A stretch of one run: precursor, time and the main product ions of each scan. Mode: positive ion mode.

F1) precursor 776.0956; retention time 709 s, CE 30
86.0963: 21% / 95.0855: 3% / 146.9817: 100% / 474.2963: 4% / 570.5471: 25% / 571.5497: 11% / 592.5289: 53% / 593.5330: 20%
716.5212: 28% / 717.5248: 13%

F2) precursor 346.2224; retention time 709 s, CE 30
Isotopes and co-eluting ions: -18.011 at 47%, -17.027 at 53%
78.1523: 90% / 83.1295: 82% / 88.1587: 82% / 88.7879: 96% / 103.0128: 100% / 112.6303: 80% / 213.5150: 91%

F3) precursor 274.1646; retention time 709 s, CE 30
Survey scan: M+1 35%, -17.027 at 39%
61.1718: 81% / 74.6613: 68% / 82.1976: 70% / 112.2111: 72% / 113.0599: 100% / 119.8522: 74% / 158.3614: 80%

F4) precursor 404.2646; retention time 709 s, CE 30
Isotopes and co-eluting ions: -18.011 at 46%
59.9107: 69% / 69.4870: 75% / 90.1577: 78% / 100.6128: 100% / 224.8821: 76% / 258.5452: 82% / 262.5134: 68%

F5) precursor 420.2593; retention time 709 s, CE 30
72.3170: 100% / 85.8698: 86% / 88.8736: 84% / 89.4827: 97% / 92.4790: 85%

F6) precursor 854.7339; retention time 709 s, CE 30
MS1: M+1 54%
116.1845: 10% / 184.0735: 100% / 539.3440: 12% / 579.1226: 14%

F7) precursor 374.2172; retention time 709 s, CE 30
83.9556: 87% / 241.9532: 94% / 289.8900: 100% / 326.8528: 92%

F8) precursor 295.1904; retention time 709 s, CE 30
52.9252: 94% / 67.0653: 97% / 223.1440: 88% / 262.0335: 100%

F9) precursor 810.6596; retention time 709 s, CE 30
86.0963: 3% / 184.0732: 100% / 185.0765: 7%

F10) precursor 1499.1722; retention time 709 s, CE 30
184.0732: 100% / 746.5703: 6% / 753.6113: 6%

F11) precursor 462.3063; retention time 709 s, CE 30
86.3105: 100%

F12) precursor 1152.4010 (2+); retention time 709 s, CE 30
198.0885: 5% / 198.7982: 5% / 220.4120: 4% / 570.5493: 18% / 571.5549: 6% / 592.5291: 59% / 593.5309: 22% / 716.5209: 57%
717.5242: 18% / 775.5936: 100% / 776.6008: 40% / 777.6155: 6% / 1252.2418: 5% / 1529.2075: 9%

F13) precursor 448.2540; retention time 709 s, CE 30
57.2918: 82% / 60.2434: 77% / 62.3991: 88% / 70.2124: 76% / 75.0989: 79% / 146.2920: 86% / 200.4538: 100% / 300.2499: 75%
394.6943: 82%

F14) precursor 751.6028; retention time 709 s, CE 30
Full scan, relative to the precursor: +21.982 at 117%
86.0963: 3% / 184.0733: 100%

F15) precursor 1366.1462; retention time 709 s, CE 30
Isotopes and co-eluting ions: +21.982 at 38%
184.0739: 100% / 212.6684: 52% / 383.6361: 55% / 510.4625: 65%

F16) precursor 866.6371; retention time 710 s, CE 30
184.0735: 100% / 192.2817: 14% / 409.1438: 16% / 733.1575: 14%

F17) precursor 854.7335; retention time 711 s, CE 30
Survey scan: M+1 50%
184.0738: 100% / 627.3337: 26% / 727.9834: 24% / 753.6161: 21%

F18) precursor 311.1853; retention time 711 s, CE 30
70.9040: 100% / 97.5914: 81%

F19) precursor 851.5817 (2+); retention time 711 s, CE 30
178.8725: 17% / 185.3217: 19% / 189.6025: 18% / 247.9632: 17% / 253.5972: 16% / 389.9230: 20% / 464.3166: 28% / 511.3886: 22%
570.5507: 35% / 609.3582: 38% / 732.4849: 22% / 791.5605: 33% / 851.5825: 100% / 858.0414: 19% / 894.9081: 20% / 1105.0474: 19%

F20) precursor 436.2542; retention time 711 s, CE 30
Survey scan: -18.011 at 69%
58.5402: 37% / 63.4594: 34% / 65.8781: 36% / 144.0589: 39% / 149.0233: 100% / 220.5371: 37%

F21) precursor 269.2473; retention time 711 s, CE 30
56.5060: 86% / 70.1813: 100% / 72.9520: 100% / 85.2263: 90% / 101.0360: 85% / 105.5202: 93% / 175.9452: 93%

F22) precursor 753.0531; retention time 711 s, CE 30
86.0963: 2% / 184.0734: 100%

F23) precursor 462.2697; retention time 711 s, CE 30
52.2060: 99% / 64.7163: 88% / 359.2937: 100%

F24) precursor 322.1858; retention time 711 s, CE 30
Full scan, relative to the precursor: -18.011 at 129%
56.7256: 99% / 58.8632: 83% / 68.8058: 98% / 84.7057: 97% / 169.5261: 92% / 183.0394: 100%

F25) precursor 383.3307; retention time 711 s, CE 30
189.8914: 21% / 383.3296: 100%

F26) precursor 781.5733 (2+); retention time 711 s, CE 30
184.0753: 12% / 215.8466: 11% / 228.4838: 10% / 251.0142: 10% / 464.3134: 39% / 482.2178: 15% / 483.2169: 12% / 511.3892: 100%
512.3930: 19% / 570.5383: 24% / 595.5624: 10% / 933.5017: 12%

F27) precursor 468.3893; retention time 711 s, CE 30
52.3204: 92% / 87.8379: 87% / 89.0594: 100% / 126.5357: 92% / 126.6432: 82% / 201.3939: 97% / 328.2411: 94%

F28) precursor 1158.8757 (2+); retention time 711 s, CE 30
160.9597: 10% / 184.0732: 74% / 198.0901: 11% / 250.7754: 8% / 261.0612: 10% / 266.7089: 9% / 302.6979: 10% / 350.9652: 9%
452.3173: 9% / 464.3134: 56% / 511.3889: 100% / 512.3950: 23% / 570.5450: 28% / 571.5494: 12% / 691.0945: 10% / 1052.7651: 13%
1158.8750: 54% / 1806.4146: 14%

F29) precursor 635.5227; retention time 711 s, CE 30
71.1476: 42% / 212.0469: 44% / 228.3022: 49% / 288.5559: 42% / 635.5320: 100%

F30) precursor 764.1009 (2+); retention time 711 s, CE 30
184.0521: 4% / 184.0731: 100% / 185.0780: 3% / 289.6755: 2% / 359.0233: 2% / 511.3904: 9% / 570.5504: 8% / 592.5305: 21%
593.5381: 3% / 716.5220: 13% / 753.6193: 8% / 775.5897: 20% / 776.6041: 4% / 897.8511: 2% / 1469.6785: 2%

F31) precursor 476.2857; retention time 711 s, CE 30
68.8470: 85% / 106.7575: 100% / 177.0441: 95% / 356.3282: 94%

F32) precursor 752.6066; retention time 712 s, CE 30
86.0963: 3% / 184.0733: 100%

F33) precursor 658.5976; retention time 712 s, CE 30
89.0596: 100% / 95.8891: 31% / 100.9400: 27% / 113.0392: 28% / 133.0859: 99% / 177.1114: 35%

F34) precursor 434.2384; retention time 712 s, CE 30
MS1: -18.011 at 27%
80.3544: 85% / 96.5813: 97% / 102.2896: 88% / 111.4194: 85% / 115.6070: 88% / 161.6596: 100% / 189.2881: 88% / 194.9299: 74%
227.6271: 90% / 319.8515: 83%

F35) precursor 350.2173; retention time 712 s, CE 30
77.9667: 100% / 101.3780: 97%

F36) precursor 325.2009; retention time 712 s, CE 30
52.8817: 93% / 74.7308: 100% / 78.5026: 87%

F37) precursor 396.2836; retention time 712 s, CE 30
243.0302: 70% / 328.2531: 69% / 346.2648: 100% / 365.1685: 58%

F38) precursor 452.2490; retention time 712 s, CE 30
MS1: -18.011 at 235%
93.8658: 93% / 100.9336: 92% / 370.3316: 96% / 439.8693: 100%

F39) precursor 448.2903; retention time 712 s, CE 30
83.2362: 44% / 88.1122: 100% / 308.6645: 43% / 432.0862: 40%

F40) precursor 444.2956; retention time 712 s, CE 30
59.3932: 92% / 75.9229: 100% / 83.5065: 93% / 112.1351: 96%

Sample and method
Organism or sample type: Caenorhabditis elegans
Acquired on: Thermo Orbitrap ID-X Tribrid
Time: day 1 adult
Medium: NGM plates with OP50, 51 mM NaCl
Genotype: osm-8(dr170) mutant
Method: positive mode lipidomics, C18
Material: whole worms (day 1 adults)
Run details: sample source: C.Elegans tissue
Project: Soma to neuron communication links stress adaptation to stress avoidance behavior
